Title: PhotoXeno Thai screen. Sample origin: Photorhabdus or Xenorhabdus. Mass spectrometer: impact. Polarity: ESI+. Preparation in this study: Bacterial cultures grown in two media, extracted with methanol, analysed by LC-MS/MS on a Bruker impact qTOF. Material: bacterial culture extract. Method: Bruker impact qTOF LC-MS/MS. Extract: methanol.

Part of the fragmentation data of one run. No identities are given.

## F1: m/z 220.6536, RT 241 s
(95.022, 9)
(98.071, 11)
(103.052, 13)
(105.044, 9)
(105.068, 10)
(106.063, 18)
(107.049, 33)
(107.066, 9)
(116.049, 16)
(117.056, 8)
(120.080, 17)
(121.074, 8)
(123.055, 53)
(128.055, 9)
(130.066, 10)
(131.051, 15)
(134.060, 48)
(135.061, 8)
(135.091, 10)
(144.054, 12)
(146.062, 11)
(148.075, 7)
(149.070, 7)
(157.074, 10)
(158.083, 10)
(161.072, 21)
(171.093, 7)
(177.066, 23)
(177.102, 7)
(187.087, 100)
(188.093, 43)
(189.099, 10)
(191.087, 15)
(217.097, 15)
(217.133, 50)
(218.137, 7)

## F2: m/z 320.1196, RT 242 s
(98.070, 35)
(100.074, 13)
(103.054, 10)
(105.033, 10)
(108.055, 9)
(110.068, 8)
(114.054, 13)
(115.053, 10)
(116.052, 10)
(128.068, 20)
(130.052, 8)
(130.064, 13)
(131.049, 11)
(136.075, 11)
(138.091, 9)
(143.085, 11)
(153.069, 16)
(155.085, 20)
(156.081, 9)
(158.061, 11)
(159.047, 9)
(170.097, 21)
(171.079, 11)
(171.104, 19)
(172.111, 14)
(181.065, 18)
(185.071, 11)
(190.060, 23)
(191.064, 8)
(198.092, 12)
(212.128, 9)
(216.102, 100)
(217.104, 12)
(238.064, 12)
(239.067, 11)
(240.062, 9)

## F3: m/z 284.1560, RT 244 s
(98.071, 19)
(100.075, 4)
(101.058, 12)
(114.054, 6)
(114.090, 29)
(118.064, 4)
(128.071, 6)
(130.064, 4)
(143.993, 3)
(154.062, 4)
(156.080, 5)
(158.095, 4)
(167.083, 3)
(168.081, 3)
(168.101, 6)
(169.076, 6)
(171.018, 5)
(183.091, 5)
(184.112, 14)
(186.042, 11)
(186.089, 4)
(191.086, 8)
(192.094, 14)
(195.185, 8)
(203.084, 3)
(211.123, 11)
(212.022, 4)
(212.108, 7)
(214.108, 8)
(220.088, 13)
(230.030, 13)
(239.118, 7)
(254.042, 4)
(267.113, 100)
(268.116, 20)
(284.160, 7)

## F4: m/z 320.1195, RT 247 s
(96.043, 15)
(98.070, 55)
(100.074, 31)
(110.095, 15)
(112.076, 14)
(114.054, 15)
(118.064, 16)
(119.048, 24)
(122.060, 14)
(128.070, 90)
(128.106, 18)
(129.102, 21)
(130.064, 25)
(131.049, 16)
(136.074, 26)
(141.065, 20)
(147.091, 17)
(151.089, 16)
(155.085, 37)
(158.060, 19)
(159.048, 14)
(170.096, 24)
(171.090, 16)
(174.086, 25)
(182.081, 23)
(185.107, 16)
(186.092, 48)
(188.105, 18)
(216.102, 100)
(217.105, 44)
(218.061, 17)
(244.043, 20)
(262.056, 69)
(269.089, 21)
(286.067, 49)
(320.124, 17)

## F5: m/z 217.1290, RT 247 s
(96.080, 20)
(103.053, 18)
(107.048, 30)
(113.029, 22)
(115.053, 96)
(116.052, 14)
(118.064, 16)
(120.080, 63)
(121.027, 20)
(123.054, 28)
(124.076, 25)
(128.060, 100)
(129.044, 15)
(129.067, 21)
(130.066, 23)
(132.080, 20)
(134.060, 43)
(137.059, 15)
(140.049, 17)
(142.065, 32)
(143.084, 69)
(144.078, 16)
(146.060, 28)
(147.090, 23)
(153.068, 28)
(154.031, 14)
(155.059, 41)
(161.070, 14)
(168.081, 27)
(170.095, 53)
(171.056, 16)
(185.108, 82)
(187.086, 70)
(188.093, 25)
(191.086, 15)
(197.105, 59)

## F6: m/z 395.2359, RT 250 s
(227.074, 2)
(227.114, 6)
(230.198, 2)
(270.168, 3)
(278.221, 3)
(286.206, 7)
(363.154, 4)
(364.239, 3)
(386.238, 2)
(393.209, 100)
(395.240, 22)

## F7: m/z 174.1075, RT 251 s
(96.017, 5)
(96.043, 24)
(98.071, 8)
(100.074, 6)
(101.001, 10)
(103.054, 28)
(106.064, 5)
(106.998, 7)
(110.059, 6)
(114.054, 35)
(115.053, 11)
(116.054, 5)
(117.057, 7)
(117.069, 11)
(118.058, 5)
(120.079, 10)
(127.053, 8)
(128.061, 35)
(128.107, 16)
(128.143, 6)
(129.022, 6)
(129.071, 18)
(130.064, 19)
(132.044, 5)
(132.067, 8)
(132.100, 100)
(133.074, 5)
(133.107, 5)
(142.052, 9)
(143.068, 7)
(144.043, 9)
(144.080, 7)
(155.060, 7)
(158.060, 7)
(163.120, 5)
(170.129, 5)

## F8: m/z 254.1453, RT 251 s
(95.023, 30)
(98.070, 11)
(103.053, 5)
(104.048, 7)
(105.068, 8)
(107.049, 7)
(109.039, 82)
(115.053, 6)
(118.064, 5)
(120.080, 10)
(128.106, 80)
(129.109, 6)
(130.065, 12)
(132.101, 100)
(133.106, 5)
(134.059, 8)
(134.955, 6)
(136.075, 6)
(138.089, 5)
(142.065, 7)
(146.061, 5)
(147.091, 6)
(149.106, 6)
(150.090, 5)
(152.071, 5)
(156.101, 13)
(158.081, 5)
(174.113, 17)
(176.117, 10)
(188.035, 5)
(191.153, 7)
(194.129, 26)
(196.086, 15)
(197.089, 5)
(207.114, 6)
(251.174, 9)

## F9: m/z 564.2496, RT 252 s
(98.071, 2)
(110.060, 4)
(111.043, 4)
(128.070, 20)
(130.087, 4)
(146.081, 4)
(168.102, 7)
(170.081, 40)
(171.086, 4)
(188.092, 29)
(213.123, 4)
(214.107, 100)
(215.110, 11)
(331.165, 2)
(333.155, 5)
(377.171, 8)
(518.246, 2)
(564.253, 5)

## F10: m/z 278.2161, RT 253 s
(100.075, 8)
(114.091, 100)
(115.094, 7)
(120.080, 5)
(128.070, 5)
(131.048, 11)
(131.129, 7)
(141.113, 2)
(142.086, 52)
(143.090, 4)
(171.149, 4)
(172.145, 2)
(185.165, 30)
(186.168, 4)
(188.175, 5)
(213.162, 32)
(214.107, 5)
(214.168, 3)
(220.088, 4)
(230.198, 65)
(231.200, 7)
(240.181, 3)
(278.220, 2)

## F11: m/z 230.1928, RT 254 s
(96.079, 5)
(98.070, 8)
(100.037, 29)
(101.022, 39)
(101.041, 21)
(102.091, 8)
(103.053, 10)
(105.035, 7)
(105.068, 6)
(106.065, 6)
(107.049, 19)
(108.042, 17)
(108.080, 16)
(115.053, 7)
(118.065, 8)
(120.044, 5)
(126.091, 9)
(128.059, 5)
(130.086, 100)
(131.086, 7)
(135.053, 5)
(136.075, 62)
(137.077, 11)
(138.089, 5)
(144.084, 5)
(145.078, 6)
(154.085, 58)
(155.089, 15)
(156.066, 6)
(157.075, 17)
(172.095, 8)
(182.079, 30)
(184.060, 9)
(184.111, 5)
(187.089, 6)
(217.135, 9)

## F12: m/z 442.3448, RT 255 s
(96.043, 14)
(98.070, 25)
(109.037, 9)
(114.090, 17)
(120.080, 14)
(128.078, 9)
(129.068, 8)
(129.102, 19)
(130.049, 19)
(142.086, 10)
(146.095, 9)
(158.092, 9)
(164.107, 36)
(166.085, 10)
(168.102, 8)
(173.093, 26)
(174.076, 8)
(174.091, 8)
(185.165, 8)
(193.131, 10)
(194.118, 10)
(196.133, 21)
(212.127, 28)
(218.056, 8)
(230.139, 100)
(244.097, 12)
(254.099, 21)
(268.116, 22)
(279.167, 13)
(292.117, 10)
(357.181, 79)
(358.183, 27)
(387.190, 17)
(405.203, 28)
(423.212, 14)
(442.346, 8)
